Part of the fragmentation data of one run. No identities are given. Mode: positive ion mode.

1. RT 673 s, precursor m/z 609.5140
135.0055 = 2; 158.9642 = 3; 226.9565 = 3; 299.1693 = 1; 592.5126 = 2; 606.4758 = 2; 606.5375 = 2; 607.4402 = 11; 607.4945 = 9; 607.9445 = 8; 609.5147 = 100

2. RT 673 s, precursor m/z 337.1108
335.1877 = 20; 337.1112 = 100

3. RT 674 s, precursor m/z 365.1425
90.9778 = 42; 158.9689 = 26; 226.9560 = 13; 243.1041 = 6; 365.1420 = 100

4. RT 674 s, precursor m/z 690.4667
667.4662 = 92; 667.8006 = 100; 668.1339 = 72; 668.4694 = 39; 668.8055 = 14; 687.5638 = 6; 688.5594 = 5

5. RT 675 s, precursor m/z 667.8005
666.7939 = 1; 667.1292 = 1; 667.2731 = 1; 667.4666 = 92; 667.5825 = 1; 667.8016 = 100; 667.9825 = 1; 668.1356 = 69; 668.2526 = 1

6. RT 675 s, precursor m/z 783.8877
764.2050 = 54; 764.5386 = 61; 764.8729 = 36; 765.2086 = 16; 765.5449 = 5; 780.2808 = 4; 780.5366 = 4; 781.6058 = 3; 783.8871 = 100

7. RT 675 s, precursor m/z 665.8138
226.9568 = 11; 371.2477 = 10; 389.2628 = 10; 409.2776 = 15; 409.7799 = 9; 438.3004 = 13; 447.2973 = 16; 467.3189 = 11; 505.3424 = 13; 563.3822 = 9; 621.4308 = 13; 662.5506 = 9; 662.9565 = 46; 663.2081 = 54; 663.4730 = 100; 663.5455 = 15; 663.7117 = 23; 663.9593 = 19

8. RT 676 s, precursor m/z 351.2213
90.9786 = 7; 333.2049 = 7; 349.1485 = 6; 349.1943 = 21; 351.2215 = 100

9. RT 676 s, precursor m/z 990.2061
679.5022 = 1; 764.2058 = 1; 960.7092 = 1; 987.4401 = 1; 988.6777 = 1; 990.2061 = 100

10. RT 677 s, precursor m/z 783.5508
764.2048 = 36; 764.5388 = 48; 764.8718 = 28; 765.2083 = 14; 765.5376 = 4; 765.8726 = 2; 780.2875 = 5; 780.5333 = 3; 780.7875 = 3; 781.5480 = 2; 781.6193 = 3; 783.5521 = 100

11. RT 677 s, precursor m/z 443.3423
107.9689 = 2; 179.0731 = 5; 315.1011 = 6; 337.1102 = 3; 389.1782 = 4; 441.3256 = 4; 443.3416 = 100

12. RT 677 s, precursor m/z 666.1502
226.9550 = 14; 380.2507 = 14; 438.2937 = 12; 447.2996 = 24; 467.3152 = 16; 496.3372 = 21; 505.3414 = 21; 525.8580 = 12; 563.3853 = 18; 621.4272 = 18; 662.5380 = 17; 662.9534 = 38; 663.2065 = 59; 663.4658 = 100; 663.7131 = 37; 663.9693 = 14; 664.4788 = 47

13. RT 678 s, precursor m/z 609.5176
129.9887 = 1; 158.9671 = 2; 197.9806 = 1; 226.9547 = 2; 262.2609 = 2; 265.9635 = 1; 325.2182 = 7; 327.2315 = 4; 589.4651 = 2; 592.5198 = 1; 606.4230 = 1; 606.4777 = 2; 607.3885 = 2; 607.4817 = 13; 607.5437 = 3; 607.9349 = 5; 609.5154 = 100

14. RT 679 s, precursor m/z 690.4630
667.4660 = 97; 667.8000 = 100; 668.1359 = 73; 668.4684 = 39; 668.8056 = 12; 669.1330 = 4; 686.4480 = 14; 687.1431 = 5; 687.4531 = 92; 688.4540 = 19

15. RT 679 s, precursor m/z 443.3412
179.0714 = 2; 259.0417 = 2; 315.1004 = 5; 337.1133 = 2; 389.1736 = 4; 441.3215 = 5; 443.3404 = 100

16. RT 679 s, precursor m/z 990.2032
226.9573 = 1; 447.9103 = 1; 621.4269 = 1; 987.7219 = 1; 988.6821 = 1; 990.2026 = 100

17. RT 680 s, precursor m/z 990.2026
226.9556 = 1; 621.4171 = 1; 988.6968 = 1; 990.2029 = 100

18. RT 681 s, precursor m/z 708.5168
226.9533 = 15; 365.1436 = 100; 495.2725 = 35; 551.3380 = 46; 552.3365 = 22; 607.3976 = 41; 608.4024 = 15; 663.4622 = 53; 664.4684 = 16; 667.4595 = 96; 667.7998 = 91; 668.1344 = 36; 668.4769 = 23; 686.8184 = 23; 687.1488 = 26; 705.4881 = 22; 706.4885 = 19; 706.5601 = 21

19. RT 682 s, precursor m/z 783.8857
124.0879 = 1; 409.2720 = 1; 438.2963 = 1; 496.3320 = 1; 667.7958 = 1; 764.2055 = 8; 764.5376 = 9; 764.8715 = 5; 765.2073 = 2; 765.5331 = 1; 780.0276 = 1; 780.2839 = 2; 780.5378 = 2; 780.7838 = 2; 781.0302 = 1; 781.6254 = 1; 782.3105 = 1; 783.8849 = 100

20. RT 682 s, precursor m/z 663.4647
380.2539 = 36; 389.2568 = 26; 409.2714 = 48; 438.2959 = 39; 438.7951 = 27; 439.2104 = 30; 447.2985 = 33; 467.3163 = 41; 495.2737 = 100; 496.2799 = 33; 496.3367 = 24; 505.3412 = 24; 551.3337 = 64; 552.3389 = 37; 607.3975 = 36; 621.4272 = 21; 661.5425 = 21; 663.4684 = 100

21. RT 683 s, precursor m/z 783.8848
124.0877 = 1; 438.2947 = 1; 467.3152 = 1; 496.3413 = 1; 525.3617 = 1; 737.5165 = 1; 764.2050 = 4; 764.5356 = 6; 764.8724 = 3; 765.2037 = 2; 765.5375 = 1; 780.0402 = 1; 780.2858 = 2; 780.5355 = 1; 780.7886 = 1; 781.6255 = 1; 782.2928 = 1; 783.8851 = 100

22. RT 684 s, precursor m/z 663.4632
267.1228 = 11; 380.2519 = 19; 389.2574 = 26; 409.2740 = 17; 409.7746 = 15; 438.2935 = 17; 438.7936 = 14; 439.2058 = 12; 447.2984 = 19; 467.3159 = 30; 495.2720 = 28; 496.3374 = 17; 525.3593 = 12; 551.3344 = 17; 607.4013 = 12; 621.4237 = 12; 661.5398 = 23; 663.4717 = 100

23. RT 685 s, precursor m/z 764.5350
101.0723 = 1; 216.9253 = 1; 226.9543 = 2; 409.2714 = 1; 467.3131 = 1; 693.5712 = 3; 694.5718 = 1; 744.0033 = 1; 761.5129 = 1; 761.5877 = 1; 761.7715 = 1; 762.0140 = 1; 762.2516 = 1; 762.5701 = 1; 762.6165 = 1; 762.7351 = 1; 763.0216 = 1; 764.5369 = 100

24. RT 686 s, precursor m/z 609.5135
129.9897 = 5; 158.9675 = 3; 163.0414 = 2; 167.0733 = 2; 210.1147 = 4; 222.1496 = 2; 226.9580 = 2; 265.9625 = 2; 325.2218 = 2; 591.4570 = 3; 606.4363 = 2; 606.4823 = 4; 606.5257 = 5; 606.6064 = 2; 607.3890 = 2; 607.4952 = 17; 607.9312 = 3; 609.5145 = 100

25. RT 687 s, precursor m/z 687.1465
667.4623 = 19; 667.7976 = 20; 668.1341 = 11; 668.4688 = 4; 685.4436 = 59; 687.1460 = 100

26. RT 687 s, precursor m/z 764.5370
226.9546 = 3; 467.3104 = 1; 525.3661 = 1; 554.8827 = 1; 633.4924 = 1; 693.5688 = 2; 694.5684 = 1; 744.2626 = 1; 761.5718 = 1; 761.7642 = 1; 761.9926 = 1; 762.2565 = 1; 762.3674 = 1; 762.5289 = 1; 762.5776 = 1; 762.6215 = 1; 762.8781 = 1; 764.5366 = 100

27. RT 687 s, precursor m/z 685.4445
158.9682 = 3; 289.1034 = 2; 403.2495 = 4; 438.2966 = 2; 467.3191 = 2; 505.3339 = 2; 615.4399 = 7; 616.4512 = 3; 641.4482 = 2; 667.4637 = 24; 667.7957 = 27; 668.1346 = 16; 668.4588 = 3; 682.4523 = 2; 682.5118 = 2; 683.4153 = 5; 683.5396 = 5; 685.4458 = 100

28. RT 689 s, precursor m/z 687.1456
667.4659 = 9; 667.7973 = 8; 668.1354 = 4; 668.4651 = 2; 685.4440 = 17; 685.5436 = 1; 687.1458 = 100

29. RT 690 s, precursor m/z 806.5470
783.5505 = 92; 783.8856 = 100; 784.2198 = 73; 784.5535 = 37; 784.8881 = 19; 785.2220 = 6

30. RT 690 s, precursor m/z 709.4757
365.1415 = 49; 366.1440 = 12; 399.2209 = 4; 686.1354 = 4; 686.8136 = 91; 687.1484 = 100; 687.4811 = 73; 687.8141 = 41; 688.1510 = 10; 688.4779 = 4; 706.4924 = 6; 706.6025 = 4; 707.4982 = 33; 707.5814 = 5

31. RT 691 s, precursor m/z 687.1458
447.2987 = 1; 467.3170 = 1; 667.4617 = 2; 667.8009 = 2; 668.1333 = 1; 668.4632 = 1; 685.4440 = 5; 685.5383 = 1; 687.1461 = 100

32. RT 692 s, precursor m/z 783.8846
438.2888 = 1; 467.3129 = 1; 764.2009 = 1; 764.5383 = 1; 764.8688 = 1; 780.5310 = 1; 783.8840 = 100

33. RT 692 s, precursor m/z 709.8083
365.1418 = 33; 366.1423 = 7; 686.8132 = 92; 687.1465 = 100; 687.4781 = 59; 687.8153 = 30; 688.1490 = 14; 706.4959 = 4; 707.4976 = 15

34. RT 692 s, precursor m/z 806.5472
783.5494 = 84; 783.8845 = 100; 784.2182 = 68; 784.5532 = 43; 784.8878 = 20; 785.2227 = 8

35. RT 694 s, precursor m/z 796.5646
117.0925 = 46; 313.2012 = 48; 380.2523 = 62; 389.2545 = 57; 409.2725 = 61; 438.2956 = 100; 438.7945 = 47; 447.3006 = 74; 467.3138 = 83; 467.8112 = 46; 496.3365 = 82; 525.3597 = 58; 554.3770 = 70; 563.3805 = 43; 621.4272 = 46; 679.4725 = 53; 737.5052 = 77; 796.5570 = 74

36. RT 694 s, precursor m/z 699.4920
117.0912 = 10; 158.9668 = 27; 226.9553 = 100; 362.9275 = 14; 380.2508 = 11; 389.2533 = 15; 438.2990 = 14; 447.2945 = 14; 505.3436 = 17; 563.3836 = 17; 621.4253 = 23; 679.4609 = 22; 695.9846 = 10; 696.2273 = 11; 696.4805 = 17; 696.5906 = 12; 697.4777 = 11; 697.5628 = 9

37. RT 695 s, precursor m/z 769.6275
158.9679 = 3; 226.9556 = 23; 265.9703 = 1; 294.9423 = 2; 362.9313 = 6; 430.9152 = 3; 745.1760 = 1; 758.2635 = 1; 765.8739 = 4; 766.2116 = 1; 766.2961 = 2; 766.6033 = 1; 767.0020 = 1; 767.5245 = 2; 767.6149 = 4; 767.7953 = 1; 768.0513 = 1; 769.6251 = 100

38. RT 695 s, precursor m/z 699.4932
158.9662 = 27; 226.9554 = 100; 362.9286 = 13; 389.2543 = 17; 438.2950 = 11; 447.2970 = 18; 467.3119 = 16; 496.3410 = 16; 505.3472 = 13; 563.3820 = 13; 621.4289 = 16; 679.4658 = 27; 680.4708 = 15; 695.7372 = 20; 695.9815 = 14; 696.1407 = 16; 696.4814 = 20; 697.5526 = 18

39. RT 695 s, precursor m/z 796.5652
117.0933 = 53; 186.1254 = 34; 389.2554 = 45; 409.2722 = 79; 438.2954 = 89; 447.2995 = 57; 467.3152 = 100; 496.3375 = 63; 505.3402 = 44; 525.3573 = 41; 554.3802 = 42; 554.8815 = 35; 563.3801 = 37; 679.4723 = 61; 737.5137 = 66; 793.2195 = 35; 793.5489 = 36; 796.5640 = 60

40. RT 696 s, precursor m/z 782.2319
409.2736 = 45; 438.2903 = 34; 447.2972 = 39; 467.3120 = 51; 496.3386 = 58; 525.3651 = 42; 554.3799 = 41; 554.8846 = 34; 679.4689 = 34; 764.1998 = 37; 764.5419 = 52; 769.2694 = 35; 778.5530 = 34; 779.5886 = 44; 779.8679 = 34; 780.0317 = 64; 780.2802 = 79; 780.5367 = 100

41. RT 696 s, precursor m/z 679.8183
337.1089 = 50; 338.1140 = 10; 365.1412 = 100; 366.1437 = 22; 380.2530 = 6; 389.2573 = 9; 409.2734 = 11; 409.7760 = 7; 438.2952 = 11; 447.2972 = 7; 467.3145 = 11; 496.3325 = 7; 525.3613 = 7; 677.4617 = 12; 677.5253 = 7; 677.7128 = 10; 677.9741 = 7; 678.2203 = 6

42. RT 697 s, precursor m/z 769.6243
158.9670 = 4; 226.9552 = 24; 294.9441 = 2; 362.9326 = 7; 430.9236 = 3; 687.4781 = 1; 754.5255 = 1; 758.0239 = 1; 765.5339 = 1; 765.8848 = 2; 766.3025 = 1; 766.5265 = 2; 766.6072 = 1; 767.6016 = 4; 768.0424 = 1; 769.6255 = 100

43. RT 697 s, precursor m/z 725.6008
685.4455 = 4; 686.4374 = 2; 686.8147 = 5; 687.1483 = 4; 710.4865 = 3; 710.7359 = 3; 710.9921 = 2; 721.7530 = 2; 721.9927 = 6; 722.2542 = 5; 722.4912 = 3; 722.5872 = 3; 722.7468 = 2; 723.4904 = 2; 723.5167 = 2; 723.5939 = 5; 724.0119 = 3; 725.5992 = 100

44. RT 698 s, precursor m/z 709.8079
365.1400 = 15; 686.8107 = 97; 687.1442 = 100; 687.4795 = 63; 687.8134 = 31; 688.1475 = 13; 706.4961 = 4; 706.8280 = 4; 707.4984 = 9

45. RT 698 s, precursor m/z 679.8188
117.0938 = 6; 226.9559 = 6; 337.1080 = 43; 338.1129 = 7; 365.1402 = 100; 366.1440 = 23; 380.2498 = 12; 389.2547 = 10; 409.2717 = 13; 438.2959 = 11; 438.7979 = 8; 447.2979 = 7; 467.3166 = 7; 496.3320 = 8; 677.4691 = 12; 677.7229 = 12; 677.9712 = 8; 678.2130 = 8

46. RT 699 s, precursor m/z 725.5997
226.9571 = 1; 401.2341 = 1; 685.4426 = 3; 686.8139 = 3; 687.1443 = 3; 706.1537 = 1; 710.4927 = 1; 710.7330 = 2; 710.9932 = 1; 721.7233 = 1; 721.9969 = 4; 722.2493 = 2; 722.5013 = 3; 722.5934 = 1; 723.4861 = 1; 723.5791 = 4; 724.0063 = 1; 725.5975 = 100

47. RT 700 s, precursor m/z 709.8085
365.1417 = 16; 686.8117 = 93; 687.1459 = 100; 687.4801 = 68; 687.8148 = 33; 688.1502 = 12; 688.4824 = 4; 706.1588 = 8; 706.4890 = 9; 706.8296 = 8; 707.4975 = 9

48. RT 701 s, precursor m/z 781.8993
380.2545 = 50; 409.2716 = 58; 438.2964 = 43; 447.2973 = 42; 467.3184 = 48; 467.8160 = 40; 496.3404 = 61; 525.3588 = 45; 525.8636 = 44; 583.3992 = 41; 679.4686 = 47; 737.5135 = 56; 778.5321 = 61; 778.6241 = 41; 778.8828 = 50; 779.5475 = 53; 780.0274 = 100; 780.2900 = 96

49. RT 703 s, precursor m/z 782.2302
409.2707 = 67; 438.2916 = 45; 447.2947 = 41; 467.3152 = 51; 467.8130 = 45; 496.3329 = 81; 496.8360 = 39; 525.3575 = 56; 583.3972 = 51; 769.2753 = 42; 778.3505 = 40; 778.5325 = 53; 778.6142 = 41; 778.6528 = 44; 780.0297 = 59; 780.2751 = 97; 780.5304 = 100; 780.6492 = 39

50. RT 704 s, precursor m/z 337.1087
335.1865 = 20; 335.2227 = 4; 337.1090 = 100

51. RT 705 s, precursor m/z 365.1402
90.9775 = 46; 105.0341 = 3; 158.9658 = 32; 161.0248 = 2; 226.9545 = 13; 243.1046 = 6; 363.1792 = 3; 363.2199 = 3; 363.2621 = 2; 365.1409 = 100

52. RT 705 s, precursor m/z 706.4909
158.9660 = 8; 226.9536 = 23; 365.1396 = 19; 366.1412 = 4; 686.8115 = 86; 687.1443 = 96; 687.4789 = 49; 687.8153 = 17; 688.1475 = 6; 688.7173 = 5; 706.4935 = 100

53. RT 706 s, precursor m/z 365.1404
90.9778 = 46; 158.9665 = 35; 161.0219 = 4; 226.9550 = 16; 243.1035 = 5; 363.2164 = 3; 365.1402 = 100

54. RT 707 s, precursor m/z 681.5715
337.1086 = 11; 338.1112 = 2; 365.1404 = 27; 366.1440 = 6; 438.2931 = 1; 677.9645 = 1; 678.2141 = 2; 679.5581 = 3; 681.5709 = 100

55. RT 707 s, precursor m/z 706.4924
158.9667 = 3; 226.9545 = 13; 365.1403 = 10; 366.1407 = 3; 686.8116 = 35; 687.1432 = 34; 687.4805 = 25; 687.8146 = 7; 688.1525 = 4; 688.4708 = 2; 688.7170 = 1; 703.5624 = 2; 706.4922 = 100

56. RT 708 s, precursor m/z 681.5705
294.1531 = 1; 337.1082 = 12; 338.1115 = 3; 365.1399 = 22; 366.1441 = 5; 380.2502 = 1; 409.2744 = 1; 438.2932 = 1; 467.3158 = 1; 677.9614 = 1; 678.2104 = 1; 678.4658 = 1; 679.4681 = 1; 679.5603 = 2; 681.5707 = 100

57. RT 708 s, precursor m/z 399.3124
85.9991 = 2; 129.9899 = 10; 197.9762 = 3; 379.3187 = 2; 399.3112 = 100

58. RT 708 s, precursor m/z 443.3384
129.9894 = 3; 179.0713 = 3; 259.0374 = 4; 315.0960 = 4; 333.1058 = 3; 337.1066 = 2; 389.1744 = 8; 441.3213 = 5; 443.3394 = 100

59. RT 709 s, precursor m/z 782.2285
389.2530 = 36; 438.2951 = 46; 467.3114 = 68; 467.8120 = 33; 496.3339 = 36; 525.3553 = 67; 554.3783 = 42; 612.4196 = 37; 679.4729 = 35; 737.5150 = 34; 778.3188 = 37; 778.6068 = 31; 778.8615 = 32; 779.5309 = 35; 779.5917 = 36; 780.0389 = 58; 780.2806 = 86; 780.5386 = 100

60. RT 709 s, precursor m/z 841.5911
158.9649 = 9; 226.9547 = 64; 227.9582 = 5; 294.9438 = 10; 362.9309 = 26; 430.9148 = 16; 498.9044 = 5; 783.5472 = 16; 783.8828 = 18; 784.2127 = 17; 784.5448 = 7; 828.0674 = 4; 838.6906 = 4; 838.8156 = 5; 839.0696 = 7; 839.5743 = 13; 839.6633 = 37; 841.5920 = 100

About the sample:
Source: Homo sapiens
Mass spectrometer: impact
Study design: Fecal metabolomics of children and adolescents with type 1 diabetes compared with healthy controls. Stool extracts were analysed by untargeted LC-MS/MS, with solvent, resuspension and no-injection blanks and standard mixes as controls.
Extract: methanol-water (1:1)
Method: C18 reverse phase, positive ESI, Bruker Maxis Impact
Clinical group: type 1 diabetes
Material: feces
Data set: SEED Grants - - Fecal
